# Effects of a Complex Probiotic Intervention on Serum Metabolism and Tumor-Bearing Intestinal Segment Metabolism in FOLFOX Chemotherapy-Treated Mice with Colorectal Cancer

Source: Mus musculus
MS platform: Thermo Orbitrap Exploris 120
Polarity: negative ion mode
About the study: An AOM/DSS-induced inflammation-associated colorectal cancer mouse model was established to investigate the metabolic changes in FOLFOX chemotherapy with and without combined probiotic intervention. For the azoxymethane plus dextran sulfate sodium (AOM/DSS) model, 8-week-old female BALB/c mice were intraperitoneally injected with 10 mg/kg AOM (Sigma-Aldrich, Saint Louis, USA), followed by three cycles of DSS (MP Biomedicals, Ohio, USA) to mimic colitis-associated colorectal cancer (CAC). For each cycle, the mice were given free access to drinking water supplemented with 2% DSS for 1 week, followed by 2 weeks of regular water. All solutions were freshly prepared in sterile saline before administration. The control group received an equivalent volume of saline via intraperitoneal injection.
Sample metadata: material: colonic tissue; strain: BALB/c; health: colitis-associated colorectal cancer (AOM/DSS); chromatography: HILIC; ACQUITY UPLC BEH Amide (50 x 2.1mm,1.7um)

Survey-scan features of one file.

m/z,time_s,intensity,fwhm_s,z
94.980,4,3.9e6,8,-
94.980,12,3.4e6,6,-
226.994,12,4.9e6,3,-
98.949,12,2.7e6,2,-
489.276,12,2.4e6,2,1
465.302,13,3.4e8,2,1
188.985,13,5.4e7,2,1
463.287,13,2.2e7,3,1
265.147,13,1.7e7,3,1
293.178,13,1.4e7,4,1
203.001,13,8.1e6,4,1
201.022,13,7.5e6,4,1
337.037,13,6.7e6,5,1
477.302,13,4.7e6,2,1
479.318,13,4.3e6,2,1
217.052,13,3.7e6,2,-
547.305,13,3.0e6,3,1
117.020,13,2.9e6,3,-
549.251,13,2.7e6,3,1
421.225,13,2.5e6,2,-
473.281,13,2.0e6,3,1
566.253,13,1.9e6,3,-
187.041,14,6.0e7,3,1
325.183,14,3.8e7,3,1
187.006,14,3.5e7,3,1
339.198,14,2.7e7,2,1
172.991,14,2.1e7,3,1
186.045,14,1.5e7,3,-
321.042,14,9.8e6,3,-
153.019,14,9.6e6,3,-
481.297,14,6.0e6,3,1
309.173,14,3.1e6,3,-
479.282,14,2.6e6,2,-
190.051,14,2.4e6,3,-
311.167,15,3.3e7,3,1
297.152,15,1.4e7,3,1
184.991,15,7.5e6,5,1
549.286,15,2.6e6,4,-
245.048,15,2.4e6,4,-
247.027,15,2.2e6,4,-
212.001,15,3.2e7,3,1
119.976,15,2.3e7,3,-
677.533,15,2.0e7,2,1
112.985,15,1.7e7,3,-
675.518,15,1.7e7,2,1
651.518,15,1.7e7,2,1
535.271,15,1.3e7,3,1
313.077,15,1.0e7,2,-
165.040,15,8.5e6,2,-
649.502,15,7.5e6,2,-
218.996,15,5.4e6,4,1
141.016,15,5.4e6,8,-
188.001,15,5.3e6,3,-
521.292,15,4.6e6,4,1
303.051,15,4.4e6,3,-
574.448,15,2.0e6,3,1
297.046,15,2.0e6,3,-
146.965,16,2.7e7,2,-
239.059,16,1.4e7,3,-
223.027,16,1.3e7,3,-
309.221,16,4.7e6,3,-
249.006,16,2.8e6,4,-
523.308,16,2.4e6,3,-
865.498,17,2.2e8,2,1
415.305,17,1.2e8,3,-
413.289,17,1.2e8,3,-
867.512,17,1.1e8,2,-
181.991,17,8.7e7,3,-
389.289,17,4.4e7,2,-
537.287,17,1.8e7,3,1
158.060,17,1.2e7,3,-
551.266,17,1.0e7,3,1
285.221,17,9.5e6,2,-
211.133,17,7.1e6,3,-
315.108,17,5.5e6,3,-
539.303,17,3.7e6,3,1
551.302,17,3.4e6,2,1
565.282,17,2.9e6,2,1
276.028,17,2.3e6,9,-
233.011,17,2.3e6,3,-
169.013,17,2.2e6,3,-
427.141,17,2.2e6,2,-
305.105,17,2.0e6,2,-
819.513,17,1.3e8,2,1
817.499,17,9.6e7,2,1
821.528,17,6.2e7,3,1
410.235,17,3.8e7,3,-
239.128,17,2.8e7,3,-
823.544,17,2.7e7,3,-
553.282,17,5.0e6,4,-
771.514,18,2.8e8,4,1
795.514,18,7.2e7,2,1
793.499,18,6.4e7,2,-
747.514,18,3.1e7,3,-
359.294,18,2.9e7,3,-
257.080,18,2.6e6,3,-
443.135,18,2.4e6,5,-
681.510,18,2.1e6,5,-
109.029,18,2.1e6,5,-
303.231,19,2.4e9,3,1
281.247,19,1.1e9,5,1
279.231,19,9.5e8,6,1
327.231,19,6.7e8,3,1
255.232,19,6.3e8,7,1
305.247,19,3.0e8,4,1
283.263,19,2.6e8,6,1
331.263,19,2.2e8,4,1
253.216,19,1.5e8,7,1
329.247,19,1.1e8,3,-
585.486,19,7.3e7,4,1
307.263,19,5.9e7,5,1
561.486,19,5.7e7,2,1
301.216,19,5.4e7,2,1
563.502,19,5.2e7,2,1
583.470,19,4.8e7,2,1
559.471,19,3.6e7,3,1
537.486,19,3.5e7,2,1
277.216,19,3.4e7,7,1
535.471,19,3.4e7,2,1
587.502,19,3.3e7,2,1
309.278,19,2.9e7,5,1
293.174,19,2.8e7,3,1
295.226,19,2.6e7,3,-
722.510,19,2.4e7,2,1
611.501,19,2.0e7,4,1
565.518,19,1.9e7,2,1
269.247,19,1.6e7,5,1
241.216,19,1.5e7,9,1
297.242,19,1.4e7,3,-
267.232,19,1.3e7,5,1
182.045,19,1.3e7,6,-
613.517,19,1.2e7,4,-
511.471,19,1.1e7,2,-
750.540,19,1.0e7,2,1
766.536,19,1.0e7,2,-
589.517,19,9.6e6,2,-
533.455,19,8.2e6,2,-
295.263,19,7.9e6,3,1
539.502,19,7.8e6,3,-
605.455,19,7.0e6,6,1
347.257,19,6.9e6,2,-
762.504,19,6.5e6,2,-
509.286,19,6.3e6,2,-
345.242,19,5.6e6,2,-
557.455,19,5.4e6,3,-
790.535,19,5.0e6,2,-
317.211,19,4.9e6,3,-
335.222,19,4.9e6,2,-
738.505,19,4.9e6,2,-
293.210,19,4.5e6,4,-
509.455,19,4.3e6,2,-
159.056,19,3.8e6,2,-
581.454,19,3.1e6,6,-
251.200,19,3.1e6,3,-
325.216,19,3.1e6,3,-
1084.792,19,2.5e6,3,-
617.547,19,2.3e6,3,-
259.242,19,2.1e6,2,-
363.250,19,2.5e6,3,-
174.055,20,2.4e6,5,-
377.235,21,4.1e6,9,-
399.219,21,3.3e6,5,-
363.207,21,2.1e6,5,-
353.232,21,2.0e6,3,-
254.980,21,3.8e6,2,-
483.272,21,3.7e6,5,1
339.208,21,3.5e6,5,-
375.219,21,3.1e6,9,-
655.470,22,2.0e7,3,1
659.499,22,9.7e6,3,-
188.034,22,8.0e6,5,1
657.482,22,7.1e6,3,-
629.453,22,5.6e6,5,1
329.238,22,5.6e6,4,-
653.453,22,5.2e6,4,1
271.060,22,4.8e6,4,-
645.425,22,2.8e6,3,1
677.452,22,2.1e6,3,1
492.258,23,5.6e7,3,1
119.976,23,1.8e7,5,1
476.276,23,8.6e6,3,1
112.954,23,6.2e6,3,-
464.278,23,5.4e6,3,1
494.274,23,5.0e6,3,1
116.928,23,4.9e6,4,-
273.076,23,4.6e6,3,-
313.107,23,4.5e6,3,-
220.060,23,3.7e6,5,-
255.245,23,3.2e6,6,-
669.425,23,3.0e6,3,1
95.952,23,2.7e6,3,-
520.245,23,2.1e6,4,-
218.045,23,2.0e6,5,-
181.995,23,1.9e6,3,-
251.015,23,4.1e7,3,1
516.258,23,3.5e7,3,1
227.201,23,2.5e7,4,1
160.040,23,2.3e7,6,1
223.996,23,1.3e7,3,-
347.258,23,1.3e7,3,1
